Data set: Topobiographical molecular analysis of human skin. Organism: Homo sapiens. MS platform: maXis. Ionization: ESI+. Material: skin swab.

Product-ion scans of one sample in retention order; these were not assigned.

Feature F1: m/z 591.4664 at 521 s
115.110  4
173.154  7
231.193  5
289.239  3
569.432  4
579.898  4
580.395  3
582.949  9
583.446  11
587.911  3
588.410  9
588.916  8
589.415  4
591.462  100

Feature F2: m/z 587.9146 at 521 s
115.113  13
117.088  11
173.152  12
231.189  11
251.161  11
337.103  11
568.944  14
579.399  32
579.898  35
580.908  29
582.942  28
583.459  18
584.414  22
587.913  100

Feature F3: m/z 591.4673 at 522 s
115.110  4
173.152  7
233.174  3
568.934  4
579.407  4
579.889  4
582.947  17
583.450  13
587.913  7
588.414  9
588.912  10
589.416  9
589.901  5
591.461  100

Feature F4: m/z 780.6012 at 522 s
115.111  64
173.152  100
175.134  30
231.195  71
250.203  30
289.232  24
313.194  26
347.277  23
506.613  20
582.900  64
679.472  22
772.590  31
778.653  26
778.963  27

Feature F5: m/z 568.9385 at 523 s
115.111  34
117.090  19
173.153  100
175.131  16
231.194  43
233.174  24
241.199  14
243.175  19
269.718  41
270.220  14
289.235  16
298.739  21
299.240  15
568.932  91

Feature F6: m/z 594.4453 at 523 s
115.110  11
117.089  12
173.153  16
370.802  10
569.435  9
582.947  11
583.450  16
590.888  23
591.390  15
591.465  87
591.962  100
592.387  10
592.464  66
594.441  79

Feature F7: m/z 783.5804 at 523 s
115.111  6
117.090  11
173.151  25
175.130  7
231.199  6
233.172  6
291.215  6
429.278  8
772.071  6
775.106  6
780.596  94
781.096  100
781.596  65
783.572  90

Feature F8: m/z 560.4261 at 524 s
115.110  55
117.089  42
159.137  12
173.153  100
174.157  20
175.130  35
231.195  32
233.173  47
289.237  12
291.215  45
347.277  12
349.259  19
407.296  16
465.333  26

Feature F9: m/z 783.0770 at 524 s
115.075  11
115.111  16
117.090  17
173.154  15
175.132  7
231.193  13
233.173  8
365.136  7
772.077  8
772.582  6
775.538  6
780.592  97
781.098  100
783.071  74

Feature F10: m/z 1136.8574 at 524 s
115.109  7
117.089  3
173.153  5
175.133  3
231.209  4
232.189  3
234.190  4
286.964  3
289.243  4
293.232  3
517.885  3
582.406  3
790.408  3
1136.862  100

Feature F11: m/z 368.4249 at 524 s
165.984  7
187.146  6
281.004  6
283.938  7
284.816  8
304.988  6
324.312  6
366.139  23
368.422  100

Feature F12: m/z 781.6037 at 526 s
115.112  28
117.090  15
173.152  54
175.133  7
231.193  15
233.172  11
365.133  7
372.247  7
429.276  8
679.448  8
772.075  10
773.081  16
779.583  7
781.594  100

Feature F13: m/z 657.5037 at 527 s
129.089  70
157.118  42
208.913  50
291.162  46
313.268  44
431.988  44
443.184  42
499.349  42
582.403  44
647.980  100
648.479  70
649.462  52
653.967  48
655.474  44

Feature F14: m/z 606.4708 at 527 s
117.092  6
173.150  5
174.151  5
175.129  7
203.163  5
233.173  6
298.739  7
597.954  21
598.452  11
598.958  15
600.372  6
600.430  9
600.939  8
606.465  100

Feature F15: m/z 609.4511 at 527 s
115.111  15
117.092  14
173.153  28
231.196  20
289.231  15
597.954  31
598.456  32
598.958  24
600.423  14
601.441  15
606.464  99
606.969  100
607.465  55
609.447  96

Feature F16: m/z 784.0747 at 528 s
115.109  15
117.090  8
173.154  29
175.129  7
231.192  18
233.173  10
298.725  8
365.134  7
445.308  10
780.589  68
781.094  100
781.593  90
782.094  40
784.074  45

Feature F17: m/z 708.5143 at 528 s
327.078  45
328.082  17
365.135  29
383.138  95
384.142  35
439.201  89
440.206  37
495.263  25
496.266  20
607.389  19
608.394  15
663.452  100
664.454  68
708.513  95

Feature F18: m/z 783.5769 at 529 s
115.110  17
117.088  5
173.152  24
175.132  9
231.190  9
255.161  6
269.715  5
365.133  11
772.584  6
780.592  97
781.091  100
781.351  9
781.595  66
783.572  100

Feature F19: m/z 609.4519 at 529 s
115.110  13
117.090  14
173.151  25
231.194  10
298.737  9
597.952  29
598.455  31
598.957  11
600.430  15
600.930  8
606.468  88
606.968  100
607.472  44
609.446  95

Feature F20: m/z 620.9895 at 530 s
117.089  13
133.085  11
166.122  8
173.156  16
241.190  8
611.983  23
612.470  27
617.441  8
617.936  13
618.431  11
618.452  12
619.130  9
619.411  23
620.980  100

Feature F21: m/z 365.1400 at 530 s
105.035  95
129.985  80
226.945  95
243.101  70
244.100  100
339.175  95

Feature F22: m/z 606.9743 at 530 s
115.110  11
117.090  7
173.152  13
175.131  4
231.195  6
233.174  6
269.719  6
298.739  6
597.954  30
598.455  27
598.957  11
600.430  9
600.931  6
606.969  100

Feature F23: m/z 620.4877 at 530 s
115.110  7
117.090  4
173.151  8
251.166  4
347.279  4
608.926  6
611.963  16
612.474  7
616.928  14
617.439  15
617.926  6
618.436  6
618.898  4
620.481  100

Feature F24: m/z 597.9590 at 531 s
115.110  31
117.089  15
173.153  60
175.132  9
231.194  36
233.174  19
243.174  9
269.716  33
270.219  11
272.196  9
289.236  16
298.738  20
327.757  16
597.955  100

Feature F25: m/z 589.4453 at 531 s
115.077  16
115.110  43
117.091  37
173.152  100
174.156  23
175.132  55
231.193  61
233.174  42
291.214  32
349.252  20
407.299  26
408.312  21
523.385  19
581.414  16

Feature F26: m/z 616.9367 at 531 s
115.111  11
117.090  15
173.153  23
203.163  8
289.235  9
309.130  7
597.962  12
608.417  11
608.915  19
611.966  28
612.480  10
612.922  8
613.431  17
616.933  100

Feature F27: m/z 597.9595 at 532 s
115.111  23
117.089  22
173.152  65
175.132  14
214.154  12
231.195  26
233.172  22
241.197  12
243.178  14
269.718  40
298.740  28
299.240  11
327.757  19
597.953  100

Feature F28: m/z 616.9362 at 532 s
173.152  10
231.194  9
233.173  8
337.106  10
598.461  9
608.419  18
608.928  18
609.403  9
609.922  18
611.966  23
612.472  19
613.431  17
613.932  9
616.931  100

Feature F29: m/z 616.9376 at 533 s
115.112  23
173.153  35
231.197  9
233.175  9
251.179  8
272.179  9
289.232  9
608.419  25
609.926  8
611.968  25
612.468  12
613.427  17
613.986  16
616.932  100

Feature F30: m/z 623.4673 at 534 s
115.110  6
117.091  6
173.152  5
231.194  9
597.949  9
611.970  7
612.471  7
612.976  6
619.911  13
620.408  11
620.484  100
620.986  83
621.487  50
623.462  63

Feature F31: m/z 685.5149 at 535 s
181.950  11
258.181  11
300.284  12
575.365  16
611.421  31
611.922  25
612.441  18
653.919  17
676.991  15
677.495  13
682.889  13
682.994  21
683.833  12
685.513  100

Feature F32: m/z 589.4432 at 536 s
115.110  29
117.090  37
173.153  100
175.132  61
203.164  11
231.192  41
232.191  10
233.172  42
291.215  25
349.256  21
407.297  14
465.336  12
586.909  11
589.439  11

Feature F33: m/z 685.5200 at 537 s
117.089  23
147.001  12
173.150  12
195.809  12
224.171  13
365.130  20
611.426  19
677.000  22
677.495  17
682.882  13
682.980  22
683.174  19
683.498  18
685.515  100

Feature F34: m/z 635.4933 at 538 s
117.091  8
173.150  5
174.158  7
233.159  5
270.718  6
359.760  6
626.975  17
627.473  23
627.976  15
629.437  8
630.433  6
633.355  6
633.437  7
635.486  100

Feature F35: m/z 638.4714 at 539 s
115.112  12
117.090  23
173.151  16
231.192  21
233.176  12
347.275  13
563.373  12
626.973  26
627.968  25
629.442  12
635.489  94
635.985  70
636.492  100
638.466  73

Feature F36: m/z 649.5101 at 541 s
117.089  11
231.196  10
236.245  9
312.783  10
337.106  24
348.273  9
415.321  10
425.066  9
640.971  16
644.234  9
645.968  26
646.450  25
646.955  23
649.504  100

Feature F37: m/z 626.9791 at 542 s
115.111  23
117.089  20
173.151  41
175.130  24
231.193  35
233.175  14
243.175  17
269.717  26
272.195  15
289.237  20
298.738  34
299.243  23
386.301  15
626.972  100

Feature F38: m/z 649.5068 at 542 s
115.111  7
118.096  8
173.150  6
191.171  6
233.169  7
337.103  22
339.102  5
365.131  5
645.957  19
646.453  17
646.957  17
647.108  5
647.435  6
649.504  100

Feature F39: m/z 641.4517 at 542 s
115.112  5
117.089  5
173.152  5
629.452  5
629.952  5
637.966  100
638.469  98
638.968  39
639.472  16
641.447  28

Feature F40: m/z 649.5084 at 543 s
115.112  6
117.088  4
173.153  9
173.176  3
280.181  4
337.105  8
626.977  5
640.988  7
641.485  8
645.954  15
646.453  14
646.955  11
647.447  7
649.505  100

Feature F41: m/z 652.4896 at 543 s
115.110  5
117.092  8
173.153  9
337.101  23
640.989  12
641.502  8
648.449  5
648.935  7
649.432  9
649.502  100
649.936  9
650.005  77
650.505  51
652.483  26

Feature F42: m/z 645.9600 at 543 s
115.111  14
173.151  11
231.194  9
280.195  8
309.193  7
626.973  11
634.001  9
637.436  21
640.995  12
641.493  17
641.951  16
642.005  12
642.455  14
645.951  100

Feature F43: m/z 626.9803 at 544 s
115.111  33
117.091  24
173.152  58
175.131  12
231.193  30
233.174  18
269.718  35
272.195  15
298.739  23
301.216  11
327.760  20
347.278  13
356.778  13
626.975  100

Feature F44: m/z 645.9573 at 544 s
115.112  16
117.091  11
173.152  26
175.129  10
233.175  10
504.579  9
637.437  9
637.953  14
640.982  15
641.493  11
641.953  16
642.450  14
642.952  14
645.955  100

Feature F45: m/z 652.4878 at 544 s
115.109  6
117.089  5
173.153  11
175.132  6
231.192  7
337.103  9
338.105  8
640.996  9
641.998  8
648.935  8
649.504  100
650.006  100
650.506  40
652.483  43

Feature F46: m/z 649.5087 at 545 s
115.110  7
117.091  3
173.153  10
231.191  3
337.102  2
627.484  2
640.988  7
641.993  3
645.952  9
646.455  16
646.954  12
647.458  8
647.948  3
649.504  100

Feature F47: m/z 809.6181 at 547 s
99.081  9
117.089  11
173.153  14
178.087  9
233.176  12
310.246  8
481.375  9
640.443  16
640.944  16
714.543  9
805.646  9
807.555  9
807.944  11
809.614  100

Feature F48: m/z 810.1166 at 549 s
115.110  23
117.093  13
140.072  14
158.128  12
173.151  46
231.192  15
292.211  14
331.265  12
465.335  22
640.445  22
640.940  13
641.454  15
808.295  14
810.114  100

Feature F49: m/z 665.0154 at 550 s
175.128  61
231.193  69
273.187  48
299.240  62
306.211  43
439.225  49
626.982  52
655.990  66
657.000  92
658.495  51
662.506  41
662.575  44
663.446  49
665.011  100

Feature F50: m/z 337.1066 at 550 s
165.925  5
319.291  5
335.114  4
335.175  5
337.104  100

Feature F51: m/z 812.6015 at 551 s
115.111  14
173.155  14
175.157  9
185.136  13
231.195  14
233.172  17
289.236  8
429.288  15
545.369  8
801.128  8
809.619  96
810.115  100
810.623  55
812.598  65

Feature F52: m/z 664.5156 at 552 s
97.096  2
107.967  3
115.111  7
117.091  7
157.125  3
173.152  7
231.195  5
561.395  3
655.993  10
656.503  8
656.997  11
659.448  3
662.488  4
664.512  100

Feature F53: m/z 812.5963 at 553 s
115.110  22
117.088  12
173.150  16
175.132  22
231.194  14
233.171  10
369.284  8
602.425  8
801.596  7
809.617  87
810.117  100
810.616  64
810.706  8
812.595  64

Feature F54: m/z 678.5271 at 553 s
115.112  15
310.211  12
337.102  38
338.110  16
365.136  82
366.135  22
655.987  18
670.016  16
674.966  14
675.472  14
675.973  17
676.467  18
676.873  10
678.527  100

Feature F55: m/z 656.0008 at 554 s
115.112  14
117.089  9
173.153  31
231.193  30
233.175  9
261.209  9
269.719  23
289.238  20
291.216  10
298.741  14
327.755  10
357.277  9
652.489  9
655.994  100

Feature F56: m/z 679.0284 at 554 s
173.153  15
233.173  9
337.104  20
338.096  9
365.132  50
670.514  9
674.964  8
675.473  13
675.972  14
676.025  9
676.477  15
676.979  10
677.445  13
679.026  100

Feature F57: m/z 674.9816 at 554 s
117.090  14
218.198  16
337.111  24
343.289  18
365.133  40
620.403  16
655.985  16
670.473  16
670.968  21
671.965  34
672.205  16
672.500  22
673.236  18
674.974  100

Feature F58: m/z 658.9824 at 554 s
115.111  16
117.091  21
173.153  59
214.155  13
231.194  26
269.721  25
272.196  12
289.234  14
298.737  25
301.216  11
655.994  100
656.498  39
657.000  36
658.974  31

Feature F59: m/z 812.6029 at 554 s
115.111  14
117.090  8
159.133  6
173.151  21
174.155  6
175.133  8
231.192  9
233.174  12
596.477  6
802.101  6
809.614  81
810.118  100
810.617  53
812.594  97

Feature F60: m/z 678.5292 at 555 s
115.112  4
173.152  4
337.100  6
365.133  17
366.135  4
666.454  5
670.009  6
671.014  3
674.972  17
675.480  13
675.975  13
676.481  8
676.972  3
678.526  100

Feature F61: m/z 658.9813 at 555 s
115.111  30
117.091  30
173.152  88
231.194  49
269.719  20
272.194  15
289.235  16
298.738  25
330.235  15
330.743  15
655.995  100
656.497  87
656.999  74
658.973  27

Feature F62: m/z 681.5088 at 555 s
115.111  6
231.191  5
337.100  8
365.134  13
366.137  6
670.013  5
677.975  8
678.448  6
678.527  100
678.959  8
679.027  97
679.439  4
679.526  43
681.507  25

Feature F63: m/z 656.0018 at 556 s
115.110  37
117.090  20
173.152  59
174.156  12
175.130  10
231.193  36
233.175  26
269.718  12
270.216  11
289.239  10
298.739  22
327.756  14
356.780  15
655.996  100

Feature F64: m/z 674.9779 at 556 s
115.111  8
117.088  9
173.150  25
234.177  6
337.099  10
365.133  11
666.470  6
666.954  9
670.010  20
670.513  8
670.966  13
671.471  24
671.975  10
674.973  100

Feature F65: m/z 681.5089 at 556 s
115.111  5
117.090  5
173.154  12
289.243  4
337.102  6
365.135  9
670.010  5
677.951  10
678.455  7
678.524  100
679.026  92
679.527  36
681.503  39

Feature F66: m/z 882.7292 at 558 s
145.121  100
217.181  33
218.186  13
289.236  37
361.290  29
362.298  10
433.354  17
434.357  19
505.415  16
577.458  18
669.964  13
865.699  31
866.702  10
882.719  20

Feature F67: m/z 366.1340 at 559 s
173.991  12
243.104  15
244.096  10
257.913  11
366.137  100

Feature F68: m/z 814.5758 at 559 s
115.110  7
116.113  6
173.149  8
231.197  7
445.315  6
669.457  8
670.467  8
810.115  7
810.617  23
811.123  17
811.615  6
812.093  93
812.596  100
814.570  32

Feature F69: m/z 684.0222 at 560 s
173.150  22
174.156  13
185.136  12
214.153  19
243.177  21
269.718  19
272.196  31
301.208  19
659.479  17
680.037  17
681.001  99
681.507  100
682.004  75
682.505  30

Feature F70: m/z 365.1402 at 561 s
149.021  68
158.962  100
161.135  75
203.174  75
214.962  68
243.095  46
305.238  75
319.277  68

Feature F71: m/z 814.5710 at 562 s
173.154  7
214.156  5
231.194  6
289.242  5
337.098  6
669.469  8
761.287  5
810.617  42
811.108  12
811.634  8
812.095  82
812.593  100
812.923  5
814.569  37

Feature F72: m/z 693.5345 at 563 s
115.108  14
145.122  7
158.970  9
538.897  9
583.400  7
685.017  13
685.513  10
686.106  8
687.486  7
687.805  9
688.994  8
691.522  11
692.000  13
693.528  100

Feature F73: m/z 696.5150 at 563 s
99.079  11
115.110  12
117.090  18
149.132  8
173.156  34
270.215  9
358.746  9
485.335  8
685.010  12
685.513  11
693.526  100
694.034  90
694.534  54
696.508  46

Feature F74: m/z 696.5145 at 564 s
115.108  7
117.088  7
159.137  6
173.150  20
231.198  6
233.175  8
299.237  6
685.023  7
685.512  20
693.528  100
694.029  95
694.139  6
694.532  64
696.508  74

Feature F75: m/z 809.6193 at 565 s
90.975  6
98.054  7
115.109  20
117.091  15
159.137  8
173.151  21
174.155  10
175.133  14
231.192  12
429.286  9
543.369  8
805.600  6
806.085  6
809.611  100

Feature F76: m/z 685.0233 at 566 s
115.111  32
173.153  85
214.155  17
231.192  24
233.174  25
269.719  39
270.222  19
289.234  25
298.735  26
356.778  17
385.802  26
414.829  20
683.515  20
685.016  100

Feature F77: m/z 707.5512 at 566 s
159.138  9
173.154  13
255.238  9
294.108  8
365.134  42
366.140  23
673.247  9
703.997  13
704.487  17
704.989  9
705.471  9
705.507  9
706.007  9
707.544  100

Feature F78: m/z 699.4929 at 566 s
173.154  5
243.176  5
687.490  5
687.993  5
696.008  51
696.508  100
697.010  53
697.509  14
699.487  22

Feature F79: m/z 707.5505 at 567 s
115.110  7
117.088  8
173.152  7
227.201  7
365.134  40
366.141  10
699.030  7
703.997  18
704.495  39
704.803  6
704.995  16
705.496  15
705.992  6
707.545  100

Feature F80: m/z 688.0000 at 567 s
115.110  17
117.092  23
173.153  35
231.196  16
233.175  16
243.171  15
269.718  18
298.735  13
309.230  10
327.756  13
356.779  13
685.014  100
685.518  55
686.019  32

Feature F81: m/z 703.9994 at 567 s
115.108  15
117.089  20
173.148  15
283.262  19
365.134  57
569.381  12
695.203  11
699.025  21
699.535  14
699.988  34
700.490  28
700.996  16
701.526  15
703.993  100

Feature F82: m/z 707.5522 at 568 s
115.111  5
173.151  6
231.194  2
365.134  19
366.138  4
695.981  3
699.525  2
700.039  3
703.996  14
704.499  23
704.996  9
705.492  7
706.005  2
707.545  100

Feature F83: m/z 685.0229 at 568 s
115.110  30
117.090  12
173.152  48
175.132  8
231.194  23
233.175  17
269.718  19
272.196  10
289.234  14
298.740  15
299.242  9
301.222  8
327.756  10
685.018  100

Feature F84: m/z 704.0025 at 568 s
115.110  9
117.093  8
173.152  17
175.131  11
269.247  8
365.131  34
366.141  11
696.976  9
699.566  7
699.983  21
700.486  21
700.986  12
701.508  7
703.998  100

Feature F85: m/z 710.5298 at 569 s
117.090  6
365.137  7
699.031  4
706.476  7
706.967  4
707.479  10
707.544  90
708.049  100
708.550  44
710.525  32

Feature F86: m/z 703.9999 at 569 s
115.112  16
117.090  9
173.152  12
189.161  5
233.172  11
281.253  6
365.134  24
617.410  5
695.988  5
699.477  8
699.530  7
699.992  34
700.486  29
703.992  100

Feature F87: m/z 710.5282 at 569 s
173.153  4
365.134  4
706.975  9
707.484  7
707.547  81
708.048  100
708.549  32
710.526  35

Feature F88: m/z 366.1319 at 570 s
243.099  95
252.880  100

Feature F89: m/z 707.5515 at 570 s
115.110  3
117.089  2
173.152  9
231.199  2
365.134  7
366.136  3
685.506  3
699.036  7
703.997  11
704.498  25
705.000  18
705.502  7
705.995  4
707.548  100

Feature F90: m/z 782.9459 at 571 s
358.860  8
365.135  9
683.927  7
697.481  12
698.486  100
698.990  66
699.116  8
699.489  35
699.992  24
700.501  10
739.568  8
780.092  7
780.515  9
780.605  11

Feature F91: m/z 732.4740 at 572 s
125.089  9
173.153  14
175.141  8
337.108  9
409.263  8
698.487  61
698.986  100
699.495  25
709.462  9
713.498  9
729.382  9
730.026  9
730.536  12
732.479  14
